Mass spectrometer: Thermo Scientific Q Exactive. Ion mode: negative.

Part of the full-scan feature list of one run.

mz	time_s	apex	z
204.971	716	1.9e5	-
114.936	719	1.1e6	-
103.040	721	2.1e5	-
114.936	723	1.2e6	-
205.072	724	6.0e5	1
296.942	724	2.8e5	-
254.991	724	1.9e5	-
141.072	725	1.8e5	-
664.118	726	7.1e5	1
191.056	728	2.1e5	-
114.936	728	1.4e6	-
114.936	730	1.5e6	-
140.964	731	2.1e5	-
141.070	733	2.1e5	-
177.040	733	3.0e5	-
106.041	734	2.6e5	-
347.103	734	2.0e5	-
352.997	735	2.6e5	1
140.963	736	2.1e5	-
126.905	736	4.0e5	-
141.070	739	2.1e5	-
86.000	740	1.6e6	-
296.952	740	6.1e5	-
140.963	740	2.1e5	-
320.092	742	1.3e6	1
193.035	742	1.4e6	-
348.001	742	1.8e5	-
181.009	744	4.6e5	-
298.948	744	2.8e5	-
172.958	744	2.8e5	-
124.984	745	1.8e5	-
100.986	748	2.5e5	-
141.071	749	2.1e5	-
126.905	751	4.0e5	-
141.070	751	2.1e5	-
126.905	754	3.8e5	-
126.905	755	3.7e5	-
90.971	756	1.9e5	-
126.905	756	3.8e5	-
147.946	757	4.5e5	-
